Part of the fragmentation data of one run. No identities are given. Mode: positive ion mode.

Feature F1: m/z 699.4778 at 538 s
115.0739[6];117.0917[13];157.1036[7];175.1329[16];186.1245[13];313.1985[11];337.1117[6];371.2458[7];389.2493[11];447.2947[27];459.3261[9];505.3386[10];563.3710[8];621.4265[12];665.6100[5];680.4697[6];697.4508[6];699.4778[1000]

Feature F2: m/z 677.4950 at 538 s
99.0802[47];108.0855[105];115.0751[66];117.0918[151];137.1075[42];157.1209[44];175.1323[88];233.1734[46];337.1059[452];338.1077[72];365.1366[1000];366.1394[163]

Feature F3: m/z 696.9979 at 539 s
81.0304[260];117.0891[805];157.1225[291];175.1314[675];186.1223[455];233.1748[502];313.1968[354];331.2088[246];337.1079[268];389.2510[726];447.2949[925];459.3262[272];505.3364[1000];506.3394[333];563.3713[648];621.4161[596];679.4639[636];695.4709[512]

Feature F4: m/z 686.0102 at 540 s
115.0743[182];117.0902[616];157.1047[253];157.1202[191];175.1330[454];233.1727[244];313.1982[272];331.2087[221];389.2517[787];447.2937[1000];448.2946[157];505.3379[614];506.3405[156];563.3781[760];621.4233[448];622.4257[189];679.4607[455];680.4645[177]

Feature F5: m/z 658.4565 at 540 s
115.0767[56];632.4325[90];632.9294[52];655.4306[1000];655.9376[618];656.4364[334];656.9325[68]

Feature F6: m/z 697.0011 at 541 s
115.0742[325];117.0913[428];157.1023[277];175.1351[653];186.1245[336];331.2130[406];384.3282[466];389.2524[1000];390.2487[261];447.2929[743];448.2950[288];505.3338[672];563.3766[952];621.4195[341];679.4570[343];680.4624[290];693.4566[279];695.4466[303]

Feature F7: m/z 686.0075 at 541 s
99.0807[196];115.0756[584];117.0909[900];157.1205[201];175.1343[564];313.1986[351];331.2108[394];387.2343[281];389.2505[766];390.2605[194];445.2765[206];447.2930[1000];505.3362[875];563.3767[475];564.3804[207];621.4182[643];622.4259[209];679.4647[559]

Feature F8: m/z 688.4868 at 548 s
115.0752[460];117.0892[151];175.1357[131];231.1611[90];289.2044[94];329.1942[98];387.2386[127];389.2509[114];445.2737[143];503.3113[95];505.3363[113];561.3658[85];563.3813[156];621.4182[98];684.4551[80];684.9581[1000];685.4574[836];685.9588[296]

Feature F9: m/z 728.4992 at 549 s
117.0915[16];157.1033[8];175.1341[12];186.1237[13];331.2059[11];337.1023[6];389.2520[10];447.2975[13];505.3364[14];563.3734[12];621.4196[10];679.4656[8];724.9678[12];725.4960[31];725.8289[41];726.1657[20];726.5001[10];728.4980[1000]

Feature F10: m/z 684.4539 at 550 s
99.0804[18];115.0781[27];249.0002[21];295.0087[36];337.1074[24];364.3561[17];365.1365[48];366.1338[46];367.1415[28];381.3850[124];382.3875[29];645.6314[88];646.6358[47];661.4506[53];661.9566[34];680.9481[60];681.4404[24];684.4564[1000]

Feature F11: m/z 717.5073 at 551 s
115.0758[217];117.0912[878];157.1042[362];157.1215[198];175.1322[806];186.1241[292];233.1754[395];313.1997[272];331.2090[388];389.2521[951];447.2935[1000];503.3203[197];505.3358[784];506.3356[237];563.3792[822];564.3818[269];621.4188[698];679.4636[496]

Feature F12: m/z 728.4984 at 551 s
117.0921[15];157.1018[6];175.1354[14];186.1234[10];233.1747[8];389.2516[17];390.2513[5];447.2931[16];505.3352[19];563.3810[17];621.4120[9];679.4574[12];725.4971[25];725.8342[21];726.1675[14];726.4962[9];726.8337[6];728.4985[1000]

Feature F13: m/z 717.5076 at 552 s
99.0811[226];115.0752[375];117.0912[898];157.1031[316];175.1327[648];186.1229[299];233.1737[311];313.1994[289];331.2083[277];389.2525[842];447.2925[1000];448.2980[278];505.3351[806];506.3401[237];563.3759[771];564.3822[215];621.4178[562];679.4624[582]

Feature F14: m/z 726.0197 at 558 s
117.0910[120];157.1223[80];175.1306[165];337.1057[221];389.2507[136];445.2793[117];447.2916[128];503.3257[83];505.3320[202];563.3706[148];611.2706[96];621.4235[87];667.3331[178];668.3318[128];723.3909[1000];723.5808[114];724.4020[360]

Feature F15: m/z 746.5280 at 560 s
99.0806[208];117.0911[1000];157.1046[387];175.1319[538];233.1744[320];313.1980[234];331.2096[318];389.2514[744];447.2932[806];448.2965[257];505.3346[771];506.3380[262];563.3741[702];564.3838[253];621.4174[516];679.4633[572];680.4670[281];737.5040[410]

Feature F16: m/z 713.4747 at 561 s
99.0797[24];115.0761[50];117.0901[48];175.1346[33];186.1223[20];233.1753[27];337.1073[39];389.2496[19];445.2778[41];447.2906[35];505.3320[25];561.3676[20];563.3775[29];621.4195[35];690.4762[20];690.9726[21];711.4250[43];713.4751[1000]

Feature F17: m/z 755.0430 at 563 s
99.0814[309];117.0904[621];157.1034[408];175.1319[680];186.1224[503];233.1737[449];331.2084[401];389.2501[739];445.2748[293];447.2944[1000];505.3402[900];545.3732[268];563.3760[712];621.4207[739];622.4225[312];679.4560[495];680.4608[390];737.5094[362]

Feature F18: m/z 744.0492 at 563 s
115.0753[236];117.0915[795];157.1030[274];157.1205[279];175.1325[571];186.1232[290];233.1754[353];313.1988[263];331.2098[294];371.2409[201];387.2361[221];389.2509[644];447.2940[1000];505.3372[879];563.3776[771];621.4215[706];679.4662[557];737.5025[409]

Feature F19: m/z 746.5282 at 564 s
115.0754[420];117.0908[1000];157.1024[396];157.1204[259];175.1329[770];186.1222[333];233.1741[400];313.1989[347];331.2086[370];389.2519[880];447.2942[993];448.2969[267];505.3356[859];506.3395[294];563.3789[856];621.4197[797];679.4609[631];737.5032[451]

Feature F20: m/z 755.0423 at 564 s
115.0756[289];117.0916[754];157.1017[614];175.1321[575];186.1218[434];215.1446[362];233.1700[301];331.2083[334];389.2503[1000];447.2967[958];448.2984[338];503.3198[310];505.3340[885];563.3760[717];621.4197[464];679.4563[678];680.4637[344];737.5018[364]

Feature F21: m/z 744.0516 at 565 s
115.0748[497];117.0911[863];157.1032[356];157.1196[264];175.1333[672];186.1240[349];233.1737[355];313.1985[351];331.2106[305];371.2409[285];389.2517[852];445.2814[281];447.2929[1000];505.3349[854];563.3752[793];621.4189[759];679.4619[649];737.5036[510]

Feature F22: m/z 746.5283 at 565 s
115.0757[554];117.0905[732];157.1031[282];157.1201[289];175.1329[672];233.1735[372];313.1966[276];331.2087[382];387.2344[251];389.2524[809];447.2934[1000];503.3217[269];505.3369[835];563.3771[608];564.3822[253];621.4180[608];679.4620[451];737.5042[342]

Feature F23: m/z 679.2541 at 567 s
337.1066[467];338.1064[118];365.1365[1000];366.1408[237];677.4471[49]

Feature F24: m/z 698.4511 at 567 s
101.0602[48];337.1049[57];384.3302[73];385.3272[39];401.3558[114];675.4484[66];675.9459[39];698.4529[1000]

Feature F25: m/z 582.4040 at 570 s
476.0070[36];558.0166[279];579.3552[129];580.3595[50];582.4069[1000]

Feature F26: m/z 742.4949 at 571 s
87.0455[31];115.0748[85];117.0913[57];175.1316[52];233.1736[36];387.2316[38];389.2574[28];390.2505[29];445.2759[50];447.2973[73];505.3313[52];561.3604[31];563.3812[54];621.4187[53];677.4429[27];679.4606[33];719.4969[29];742.4963[1000]

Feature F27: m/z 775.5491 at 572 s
117.0910[815];157.1051[246];157.1204[369];175.1325[592];186.1223[280];233.1737[446];313.1987[327];331.2130[345];371.2427[222];389.2523[875];447.2922[1000];505.3367[933];506.3426[231];563.3814[713];564.3793[255];621.4178[624];679.4615[579];737.5007[393]

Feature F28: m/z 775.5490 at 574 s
115.0755[276];117.0909[671];157.1035[243];175.1328[517];186.1233[504];233.1741[345];313.1977[278];331.2091[258];389.2511[771];447.2931[1000];448.2986[255];505.3355[814];506.3378[289];563.3767[640];621.4210[655];679.4655[552];680.4643[241];737.5043[404]

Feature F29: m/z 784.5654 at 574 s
87.0445[330];115.0760[368];117.0909[716];157.1206[445];175.1328[615];186.1254[423];215.1450[456];331.2094[281];389.2489[807];447.2909[812];505.3382[879];506.3347[428];563.3787[690];564.3795[428];621.4206[1000];679.4608[710];737.4995[546];738.5013[298]

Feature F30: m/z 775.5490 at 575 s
115.0743[487];117.0913[906];157.1028[321];157.1207[305];175.1327[684];186.1233[373];233.1752[418];313.1981[263];331.2077[302];389.2510[819];447.2922[990];448.2972[265];505.3364[1000];561.3643[244];563.3775[740];621.4203[635];679.4623[609];737.5037[469]

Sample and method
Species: Homo sapiens
MS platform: maXis
Preparation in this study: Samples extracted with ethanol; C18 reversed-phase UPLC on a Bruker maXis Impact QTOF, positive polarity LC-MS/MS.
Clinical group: healthy late preterm infant
Material: skin swab
Method: C18 RP-UPLC maXis Impact positive mode
